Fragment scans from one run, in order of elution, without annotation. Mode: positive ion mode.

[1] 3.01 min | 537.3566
209.0968:9 211.0939:27 229.1046:19 276.1301:9 305.1280:13 306.1242:13 308.1473:85 309.1519:20 313.1273:9 326.1600:19 429.6918:9 535.2471:10 535.3331:32 537.3492:100

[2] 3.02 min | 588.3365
146.0996:1 170.1162:4 180.1024:11 181.1020:1 183.1014:3 198.1132:2 209.1180:3 270.1685:2 283.1516:2 309.1638:1 413.2591:2 560.3286:2 571.3174:1 588.3278:100

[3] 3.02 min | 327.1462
131.0193:22 153.0555:20 161.1323:36 167.0649:22 185.1336:20 213.0731:100 219.1702:21 223.0943:50 235.0680:22 245.1134:21 280.0730:20 285.1991:21 301.1843:23 325.1601:53

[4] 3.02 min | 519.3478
98.0947:2 211.0935:16 212.1006:4 255.1145:2 308.1457:63 309.1512:9 310.1508:2 359.0829:2 517.3082:2 519.3402:100

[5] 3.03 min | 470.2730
140.0511:17 166.0334:17 184.0426:18 198.1293:27 239.1566:23 265.1428:28 267.1521:24 285.1604:16 295.1458:39 440.2592:14 452.2537:52 453.2513:23 468.2534:33 470.2673:100

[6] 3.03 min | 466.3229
163.1496:15 166.0312:18 184.0390:16 213.1662:13 293.1297:14 319.2389:19 337.2520:28 338.2535:19 412.2841:100 413.2836:42 430.2943:51 448.3081:13 452.2541:22 463.2344:16

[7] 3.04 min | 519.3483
211.0931:9 212.0966:1 280.1521:1 308.1466:37 309.1492:8 310.1512:1 519.3411:100

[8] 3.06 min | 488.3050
146.0703:70 159.1150:70 181.0863:100 233.1161:59 234.1748:75 259.0365:59 271.1324:62 278.1317:99 295.0846:84 328.1733:67 333.2187:61 413.2699:93 442.1203:69 485.1851:88

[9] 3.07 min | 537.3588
211.0955:25 212.0979:5 229.1030:5 308.1467:100 309.1499:22 324.1434:5 326.1559:31 327.1470:3 534.3434:3 535.3171:7

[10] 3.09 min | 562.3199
120.0799:3 126.0904:4 145.1223:3 183.1000:3 230.1182:6 231.1178:3 244.1328:5 286.1630:4 301.1513:3 315.1917:4 327.1408:4 544.3004:6 545.3040:4 562.3116:100

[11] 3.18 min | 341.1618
109.0990:4 110.9760:3 152.9965:4 209.1113:3 213.0721:3 228.9234:3 237.1068:9 259.2737:3 265.0743:3 281.0600:4 281.0901:3 300.1202:3 300.1600:4 341.1567:100

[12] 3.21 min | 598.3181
134.0956:35 156.0790:22 216.1386:23 244.1280:26 264.1018:19 265.1392:21 266.1181:47 355.1617:100 356.1656:27 455.2091:29 473.2275:43 499.2632:21 555.2679:39 556.2726:34

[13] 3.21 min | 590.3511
134.0925:17 134.1130:11 171.1049:11 197.1141:18 220.0169:12 244.1326:97 245.1348:21 257.1501:11 282.9950:15 286.1601:12 321.1090:11 339.0938:11 347.1789:11 590.3427:100

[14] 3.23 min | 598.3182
244.1305:5 265.1273:3 266.1207:7 273.1266:3 337.1503:3 355.1609:30 473.2233:7 474.2230:3 498.2563:5 499.2530:3 555.2741:7 556.2637:6 581.2958:4 598.3106:100

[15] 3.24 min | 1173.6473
225.0762:4 238.0774:5 501.5489:4 543.2599:5 598.2361:4 598.3107:100 598.4498:4 599.3121:46 600.3167:12 623.8405:4 870.3405:4 921.1284:5 965.4121:4 1051.4827:4

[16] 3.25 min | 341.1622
95.0884:1 111.0787:1 188.0662:1 190.0199:1 191.1411:1 213.0710:3 214.0757:1 227.0879:2 237.1080:11 238.1170:1 283.1326:1 299.1093:2 339.1865:1 341.1576:100

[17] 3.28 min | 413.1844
167.0959:57 181.0473:57 195.0712:73 213.0716:59 264.1193:59 267.1165:64 296.1318:61 299.1010:75 300.1181:100 307.1270:70 315.1949:78 333.1937:76 337.1887:68 410.2135:82

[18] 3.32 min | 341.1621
137.0889:6 149.1316:6 171.1163:8 227.1773:11 240.1457:6 245.1926:11 261.1463:6 262.1146:7 293.1666:7 299.1261:7 305.1785:8 339.0202:9 339.1789:17 341.1589:100

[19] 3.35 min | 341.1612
109.0284:10 133.1008:16 167.0677:12 175.1114:10 181.0366:10 195.0657:10 213.0793:14 237.1019:10 245.1853:15 249.1074:10 252.1069:10 264.0967:10 306.1686:11 341.1570:100

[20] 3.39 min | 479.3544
109.1052:55 116.0691:51 156.1364:42 184.1336:100 266.1424:42 272.1487:56 297.1774:32 307.1127:32 336.2919:39 341.2262:40 396.7488:39 454.2505:32 464.2985:48 476.2391:41

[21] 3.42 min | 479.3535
109.0976:12 116.0608:9 184.1317:18 185.1330:13 272.1556:14 299.1960:14 300.2009:10 364.2832:17 417.2329:11 439.1374:13 464.2971:10 476.2858:9 477.1831:9 479.3472:100

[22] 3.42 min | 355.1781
93.0672:10 109.0637:9 139.0742:9 174.9402:9 202.0826:9 217.0804:10 219.1409:9 246.9914:13 251.1229:21 278.1679:10 318.1414:11 340.1574:9 353.2312:11 355.1736:100

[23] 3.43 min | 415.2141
52.0671:60 130.0620:79 133.0893:54 152.0084:53 194.9655:62 207.1387:57 221.0898:53 228.1791:83 281.1067:56 355.1946:68 382.2770:100 397.2012:57 400.2852:77 413.1859:69

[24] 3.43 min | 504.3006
222.1832:24 294.1386:29 308.1476:34 364.2535:23 389.4097:26 404.2762:26 405.2734:26 408.2406:32 429.1804:28 431.2016:24 486.2761:34 487.2889:43 501.3304:93 502.3311:100

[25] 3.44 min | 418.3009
134.0957:5 136.0755:11 144.0883:6 145.0833:6 149.0210:5 158.0964:5 236.1649:5 357.2036:4 364.2540:6 382.2736:18 383.2776:5 400.2807:14 416.3474:5 418.2951:100

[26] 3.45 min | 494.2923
116.0682:12 184.1294:14 212.2003:21 266.1390:28 268.1540:14 286.1637:100 287.1645:12 364.2831:11 365.2837:12 436.6842:11 441.2127:11 479.3499:45 480.3492:11 492.2903:24

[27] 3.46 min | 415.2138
107.0733:75 136.0747:51 179.0177:31 242.1856:39 262.2208:35 301.0774:33 310.1324:31 339.2001:31 360.6878:30 364.2597:94 370.1804:32 382.2738:100 413.1763:70 415.2119:99

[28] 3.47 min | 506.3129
141.0909:13 215.0997:11 233.0889:13 308.1451:20 330.1450:11 332.1153:10 360.4158:12 391.2425:14 409.2525:11 488.3022:29 499.1581:12 503.3442:14 504.2914:34 506.3068:100

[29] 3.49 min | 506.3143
139.1097:5 161.0946:6 255.1625:6 308.1455:14 375.1485:7 391.2422:17 392.2402:7 431.2035:6 445.2103:7 488.3034:33 489.2994:6 504.2887:14 504.3519:7 506.3075:100

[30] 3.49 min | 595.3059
157.0804:17 227.1353:10 231.1271:10 265.1351:20 267.1527:12 283.1490:57 284.1560:16 285.1563:14 295.1464:12 301.1566:9 384.1465:19 444.1862:10 567.2948:9 595.2986:100

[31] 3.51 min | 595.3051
191.1053:27 223.0890:30 241.1552:26 251.1653:28 267.1511:55 283.1470:100 285.1497:26 301.1683:28 320.1575:25 356.1438:27 419.0363:27 439.2251:27 469.2015:26 575.2231:26

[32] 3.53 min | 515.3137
128.1061:22 138.0507:36 145.1002:23 211.0924:34 226.9673:23 231.1543:22 245.1307:23 304.1175:38 306.1303:30 308.1464:100 334.1823:22 501.3315:24 513.2192:22 515.3064:25

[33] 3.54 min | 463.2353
163.1462:15 181.1567:17 212.2051:16 224.0953:16 225.0724:21 240.1639:14 256.1540:13 265.1039:29 266.1069:14 268.1516:49 286.1639:100 319.1434:21 337.1234:17 377.1471:14

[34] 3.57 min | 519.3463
173.0841:19 211.0924:9 215.0880:7 225.1269:12 306.1302:10 308.1476:53 310.1479:8 391.1948:7 418.1973:8 501.3132:9 502.2818:7 517.2274:12 517.3229:12 519.3413:100

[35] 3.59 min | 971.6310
488.2978:22 489.3031:9 504.2693:4 506.3088:100 507.3120:28 508.3126:4

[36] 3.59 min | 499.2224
117.0728:16 156.1392:18 212.1991:13 213.0721:17 223.0940:12 268.1552:16 286.1652:45 287.1686:14 299.1973:15 309.1329:19 466.3172:26 479.3477:14 485.2864:14 499.2152:100

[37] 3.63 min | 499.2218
213.0733:23 286.1663:100 287.1703:23 299.1068:30 309.0450:23 309.1296:40 321.9407:22 340.1173:23 395.1626:22 417.2229:28 459.2393:25 460.1837:23 478.8008:21 479.3485:41

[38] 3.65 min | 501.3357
193.0816:9 223.0919:8 277.1369:8 287.1644:9 290.1367:49 291.1440:10 292.1507:8 387.1506:9 399.2148:8 459.2378:15 485.2863:10 499.2152:33 499.3152:33 501.3288:100

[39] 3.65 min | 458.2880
110.9717:9 139.0439:9 147.1137:9 159.0774:10 167.0727:9 183.1206:9 215.0763:11 227.1441:10 280.1162:11 281.1935:15 339.2005:13 399.2152:40 428.1749:10 458.2832:100

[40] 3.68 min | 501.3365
181.0581:3 193.0839:4 245.1121:3 290.1362:32 291.1372:4 292.1489:3 322.1836:2 331.9885:3 389.1979:3 391.2466:4 477.7292:3 499.2101:9 499.3133:16 501.3293:100

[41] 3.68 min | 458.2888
140.0385:8 209.0999:8 215.9794:8 216.0876:8 259.1200:7 303.1879:8 339.1904:16 361.2036:10 399.2087:9 417.2197:16 427.1339:7 441.2609:10 456.1493:10 458.2842:100

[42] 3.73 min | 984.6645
278.1314:4 290.1359:19 488.3005:18 489.3023:8 491.1692:4 499.3229:5 501.3297:73 502.3318:28 503.3403:8 506.3093:100 507.3117:17 517.3205:43 518.3267:17 519.3332:8

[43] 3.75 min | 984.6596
290.1339:21 488.2943:21 489.2979:6 499.2197:6 499.3175:6 500.3085:4 501.3295:84 502.3328:21 503.3385:5 504.2763:6 506.3081:100 507.3111:18 517.3239:23 518.3309:6

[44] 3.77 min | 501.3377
193.0818:19 194.0824:3 234.1826:3 290.1368:100 291.1404:13 292.1459:4 441.1851:3 485.2860:8 488.2972:7

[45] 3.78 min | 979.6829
290.1379:34 488.2953:10 489.2964:4 499.3150:5 501.3295:100 502.3322:22 503.3388:10 506.3048:4 507.3024:6 517.3240:25 518.3315:6

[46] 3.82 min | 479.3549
116.0706:5 142.1207:4 156.1384:4 212.2003:31 213.2046:6 222.1482:3 268.1544:100 269.1577:18 270.1682:5 477.3317:11

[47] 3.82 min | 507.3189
193.0832:4 211.0919:4 290.1350:6 308.1481:6 309.1497:4 391.2454:18 392.2456:9 409.2594:4 488.2983:100 489.3009:25 504.2727:9 504.3453:5 505.2796:7 507.3127:50

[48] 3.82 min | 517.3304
262.1444:4 276.1204:5 278.1380:10 287.0916:4 402.2595:8 420.2728:11 421.2750:4 423.9273:4 453.0980:4 489.3302:4 499.3162:32 500.3184:9 515.3137:6 517.3234:100

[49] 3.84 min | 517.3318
182.1121:5 208.0909:4 222.1121:6 278.1352:15 292.1660:5 309.1710:6 402.2630:16 403.2595:8 420.2735:8 421.2715:9 499.3131:30 500.3143:7 515.3084:6 517.3253:100

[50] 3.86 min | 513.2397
185.1328:41 225.0405:36 227.1053:40 278.1351:83 313.1783:36 314.1816:45 385.1524:37 398.7421:40 402.2605:36 416.1772:39 420.2629:49 437.3336:38 494.2480:42 499.3141:100

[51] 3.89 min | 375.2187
121.0645:10 135.0797:25 171.1152:10 173.0212:11 173.0945:10 191.0685:17 215.1435:10 227.9909:10 231.0958:12 253.1961:17 287.1308:15 293.1834:10 373.2137:19 375.2131:100

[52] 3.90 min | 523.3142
135.1245:35 192.9753:37 232.1205:37 278.1326:52 292.1620:40 325.0298:36 347.2159:35 386.2897:35 387.1390:41 406.3007:39 441.2337:35 462.9286:36 520.2853:40 521.3523:100

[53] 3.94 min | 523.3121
121.0520:39 160.0716:52 185.0082:41 262.1424:61 314.1603:60 369.1490:40 444.2715:58 459.2983:49 464.9737:39 491.2779:48 507.4992:50 520.4990:46 521.3579:100 523.3134:78

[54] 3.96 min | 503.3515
138.0500:5 193.0828:6 195.1008:6 266.1410:7 286.1667:14 290.1371:19 292.1492:45 293.1510:6 308.1440:7 467.3166:8 488.2988:36 489.3000:8 501.3273:68 503.3449:100

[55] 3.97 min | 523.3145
162.0848:42 169.1010:36 205.1160:38 223.1395:38 249.1576:35 251.1628:37 278.1369:78 292.1493:68 358.9588:38 361.2282:57 390.2704:49 444.2673:47 459.2973:100 521.3553:94

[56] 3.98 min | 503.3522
138.0601:5 195.0986:6 240.1593:6 268.1540:5 286.1620:7 290.1380:14 292.1517:40 293.1566:5 404.2762:6 466.3078:8 488.2962:16 489.3011:8 501.3282:68 503.3456:100

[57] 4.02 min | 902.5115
215.1116:4 267.1265:4 269.0687:5 280.1801:5 314.1534:5 437.1917:11 438.1832:4 488.2961:100 489.3038:32 490.3019:9 499.2074:4 501.2194:4 724.0826:4 822.3054:4

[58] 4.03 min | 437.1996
146.0705:5 187.0687:5 187.1232:6 199.1454:6 218.0024:6 259.0881:5 273.0731:5 279.1205:5 303.1118:5 374.1817:7 379.2267:5 381.2098:7 435.2694:10 437.1940:100

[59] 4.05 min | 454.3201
95.0962:11 191.1440:11 224.0385:13 253.0655:12 254.1399:11 256.1541:100 256.2288:11 257.1556:24 268.1000:11 286.1112:11 294.0946:11 297.9227:13 331.1225:11 335.1584:12

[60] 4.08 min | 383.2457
156.0405:45 157.0381:40 168.1008:26 197.9421:27 229.1373:20 240.1327:39 255.1255:25 281.1336:100 282.1335:23 305.1768:22 310.1690:21 319.6697:22 339.8932:21 365.2292:38

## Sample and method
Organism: Cyanobacteria
Acquired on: maXis
Preparation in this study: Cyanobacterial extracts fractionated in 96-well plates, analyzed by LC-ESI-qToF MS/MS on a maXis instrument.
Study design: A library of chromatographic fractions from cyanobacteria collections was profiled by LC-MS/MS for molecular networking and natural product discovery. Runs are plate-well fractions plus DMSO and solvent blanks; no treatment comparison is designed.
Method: LC-ESI-qToF MS/MS, maXis
Data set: Cyanobacteria
Repository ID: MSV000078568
